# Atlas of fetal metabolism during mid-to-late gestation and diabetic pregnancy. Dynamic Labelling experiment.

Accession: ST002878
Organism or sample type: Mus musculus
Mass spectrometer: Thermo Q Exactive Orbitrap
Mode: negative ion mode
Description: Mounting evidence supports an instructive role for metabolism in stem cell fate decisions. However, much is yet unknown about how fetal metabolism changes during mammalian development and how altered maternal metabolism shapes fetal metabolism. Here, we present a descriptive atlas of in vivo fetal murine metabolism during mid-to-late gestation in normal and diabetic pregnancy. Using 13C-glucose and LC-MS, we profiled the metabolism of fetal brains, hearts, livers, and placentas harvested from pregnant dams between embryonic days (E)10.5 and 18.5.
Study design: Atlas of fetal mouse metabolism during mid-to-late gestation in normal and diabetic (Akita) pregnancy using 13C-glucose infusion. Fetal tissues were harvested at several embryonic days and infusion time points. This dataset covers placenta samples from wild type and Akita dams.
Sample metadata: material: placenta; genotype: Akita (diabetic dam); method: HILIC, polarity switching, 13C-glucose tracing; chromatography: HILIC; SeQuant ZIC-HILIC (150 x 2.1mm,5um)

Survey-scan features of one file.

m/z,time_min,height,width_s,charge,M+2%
775.056,9.80,1.3e5,17,-,-
293.533,9.80,1.2e5,13,-,-
291.082,9.80,1.2e5,17,-,-
296.063,9.80,8.6e4,13,-,-
478.086,9.80,7.5e4,13,-,-
138.969,9.80,7.2e4,20,-,-
313.003,9.80,6.9e4,51,-,-
649.098,9.80,6.7e4,13,-,-
797.038,9.80,5.6e4,17,-,-
318.093,9.80,4.3e4,20,-,-
819.020,9.80,4.1e4,17,-,-
390.980,9.80,4.1e4,17,-,-
158.081,9.80,4.0e4,20,-,-
671.079,9.80,3.7e4,13,-,-
278.910,9.80,3.1e4,13,-,-
152.985,9.80,2.7e4,17,-,-
476.069,9.80,2.5e4,13,-,-
296.921,9.80,2.4e4,13,-,-
326.042,9.80,2.4e4,20,-,-
185.117,9.80,2.2e4,428,-,-
116.982,9.80,1.8e4,20,-,-
199.133,9.80,1.7e4,696,-,-
116.070,9.80,1.7e4,143,-,-
221.081,9.80,1.6e4,556,-,-
109.028,9.80,1.2e4,78,-,-
254.910,9.86,1.8e5,13,-,-
275.088,9.86,1.2e5,13,-,-
194.935,9.86,1.0e5,17,-,-
162.956,9.86,6.1e4,23,-,-
234.912,9.86,5.0e4,37,-,-
297.082,9.86,4.6e4,13,-,-
254.990,9.86,3.7e4,13,-,-
380.014,9.86,3.4e4,16,-,-
398.015,9.86,3.0e4,17,-,-
155.045,9.86,2.9e4,17,-,-
699.071,9.86,2.8e4,20,-,-
482.260,9.86,2.7e4,13,-,-
693.062,9.86,2.3e4,13,-,-
140.985,9.86,1.7e4,89,-,-
224.082,9.86,1.7e4,496,-,-
239.059,9.86,1.5e4,51,-,-
116.078,9.86,1.2e4,435,-,-
253.913,9.91,1.9e5,13,-,-
260.872,9.91,1.6e5,20,-,-
97.958,9.91,1.5e5,20,-,-
348.901,9.91,1.2e5,17,-,-
319.565,9.91,1.1e5,16,-,-
238.890,9.91,1.1e5,20,-,-
336.857,9.91,9.7e4,13,-,-
176.932,9.91,9.1e4,13,-,-
218.904,9.91,9.0e4,17,-,-
175.936,9.91,7.8e4,13,-,-
218.943,9.91,7.2e4,17,-,-
308.047,9.91,6.1e4,20,-,-
358.839,9.91,6.1e4,13,-,-
925.232,9.91,5.6e4,13,-,-
156.925,9.91,5.4e4,13,-,-
134.915,9.91,4.4e4,20,-,-
356.887,9.91,4.1e4,13,-,-
232.882,9.91,3.9e4,13,-,-
380.821,9.91,3.7e4,13,-,-
120.936,9.91,3.5e4,17,-,-
238.900,9.91,3.4e4,27,-,-
286.003,9.91,2.5e4,20,-,-
240.879,9.91,1.9e4,16,-,-
182.987,9.91,1.6e4,372,-,-
224.905,9.97,1.5e5,27,-,-
243.061,9.97,1.0e5,16,-,-
395.086,9.97,6.7e4,13,-,-
273.037,9.97,6.3e4,13,-,-
264.898,9.97,4.9e4,27,-,-
236.911,9.97,4.2e4,10,-,-
258.893,9.97,4.0e4,16,-,-
330.870,9.97,2.8e4,20,-,-
849.246,9.97,2.8e4,20,-,-
273.898,9.97,2.3e4,20,-,-
124.990,9.97,1.9e4,47,-,-
307.985,9.97,1.7e4,20,-,-
205.034,10.02,4.0e4,33,-,-
374.985,10.02,3.7e4,13,-,-
94.977,10.08,1.7e4,17,-,-
238.928,10.08,1.2e4,41,-,-
167.943,10.08,1.0e4,13,-,-
224.915,10.13,5.9e4,156,-,-
463.965,10.13,4.5e4,17,-,-
929.297,10.13,3.9e4,34,1,-
166.974,10.13,3.3e4,40,-,-
264.908,10.13,2.9e4,44,-,-
304.900,10.13,2.5e4,170,-,-
94.983,10.13,1.9e4,17,-,-
258.902,10.13,1.7e4,170,-,-
196.928,10.13,1.6e4,202,-,-
236.920,10.13,1.2e4,146,-,-
166.046,10.13,1.0e4,27,-,-
527.969,10.13,9.6e3,17,-,-
286.012,10.13,9.5e3,21,-,-
329.895,10.13,8.9e3,24,-,-
336.015,10.19,1.1e5,17,-,-
773.195,10.19,5.0e4,14,-,-
196.027,10.19,4.3e4,14,-,-
198.935,10.19,2.4e4,129,-,-
357.997,10.19,2.1e4,14,-,-
467.106,10.19,1.2e4,14,-,-
267.957,10.19,1.1e4,24,-,-
307.994,10.19,9.9e3,61,-,-
275.017,10.25,1.0e5,17,-,-
293.890,10.25,1.3e4,27,-,-
203.056,10.25,1.2e4,68,-,-
133.059,10.25,9.2e3,17,-,-
648.032,10.30,1.2e5,18,-,-
989.317,10.30,7.3e4,21,1,-
302.032,10.30,7.0e4,18,-,-
625.184,10.30,6.6e4,14,-,-
670.013,10.30,5.5e4,14,-,-
132.922,10.30,4.2e4,396,-,-
220.504,10.30,4.0e4,14,-,-
307.150,10.30,2.0e4,31,-,-
313.930,10.30,1.4e4,27,-,-
154.050,10.30,8.9e3,31,-,-
240.889,10.30,8.6e3,24,-,-
526.923,10.36,1.5e5,18,-,-
290.967,10.36,1.5e5,18,-,-
548.905,10.36,7.8e4,18,-,-
336.897,10.36,5.3e4,180,-,-
463.997,10.36,5.0e4,14,-,-
371.537,10.36,5.0e4,14,-,-
362.050,10.36,4.3e4,18,-,-
323.027,10.36,3.7e4,18,-,-
234.913,10.36,3.1e4,11,-,-
485.980,10.36,2.3e4,14,-,-
411.088,10.36,1.8e4,14,-,-
343.063,10.36,1.8e4,99,-,-
545.170,10.36,1.8e4,21,-,-
335.900,10.36,1.3e4,176,-,-
116.920,10.36,1.1e4,129,-,-
85.028,10.42,1.4e5,31,-,-
115.919,10.42,9.4e4,430,-,-
211.000,10.42,5.2e4,14,-,-
189.040,10.42,2.4e4,14,-,-
308.977,10.42,2.3e4,24,-,-
308.057,10.42,1.2e4,109,-,-
83.012,10.42,1.1e4,27,-,-
537.142,10.48,1.6e4,24,-,-
548.132,10.48,1.3e4,14,-,-
321.894,10.48,1.0e4,34,-,-
128.070,10.48,9.5e3,28,-,-
356.386,10.54,9.7e4,14,-,-
304.060,10.54,6.9e4,17,-,-
160.891,10.54,3.3e4,41,-,-
236.869,10.54,2.8e4,44,-,-
131.070,10.54,1.4e4,445,-,-
141.054,10.54,1.3e4,38,-,-
213.001,10.59,1.4e5,17,-,-
191.028,10.59,1.1e5,13,-,-
293.996,10.59,7.8e4,17,-,-
340.947,10.59,6.4e4,17,-,-
230.985,10.59,5.4e4,17,-,-
162.892,10.59,5.1e4,34,-,-
156.893,10.59,3.4e4,37,-,-
159.893,10.59,3.4e4,34,-,-
158.892,10.59,2.5e4,34,-,-
161.893,10.59,2.3e4,34,-,-
164.894,10.59,2.2e4,34,-,-
338.004,10.59,2.1e4,31,-,-
178.061,10.59,1.2e4,58,-,-
153.091,10.59,9.0e3,38,-,-
175.023,10.66,1.7e5,20,-,-
157.013,10.66,9.9e4,20,-,-
274.975,10.66,5.3e4,17,-,-
130.997,10.66,5.2e4,17,-,-
402.010,10.66,5.1e4,13,-,-
372.969,10.66,4.9e4,17,-,-
503.957,10.66,4.5e4,13,-,-
217.015,10.66,3.8e4,13,-,-
154.997,10.66,3.5e4,13,-,-
103.039,10.66,1.9e4,93,-,-
212.093,10.66,1.0e4,34,-,-
221.117,10.66,1.0e4,135,-,-
228.204,10.66,9.7e3,27,-,-
205.034,10.71,3.6e4,13,-,-
142.050,10.71,1.1e4,58,-,-
165.077,10.71,9.8e3,26,-,-
259.022,10.76,1.2e5,16,-,-
304.078,10.76,9.6e4,13,-,-
286.067,10.76,5.7e4,13,-,-
241.011,10.76,3.5e4,20,-,-
438.947,10.76,2.7e4,16,-,-
332.912,10.76,2.3e4,13,-,-
194.913,10.76,1.7e4,58,-,-
123.044,10.76,1.0e4,102,-,-
134.071,10.76,9.8e3,48,-,-
260.891,10.82,1.2e5,16,-,-
168.989,10.82,9.1e4,16,-,-
240.870,10.82,8.5e4,37,-,-
238.909,10.82,7.3e4,16,-,-
238.869,10.82,6.0e4,41,-,-
237.870,10.82,5.6e4,41,-,-
234.871,10.82,5.2e4,41,-,-
354.894,10.82,5.0e4,17,-,-
220.899,10.82,3.8e4,20,-,-
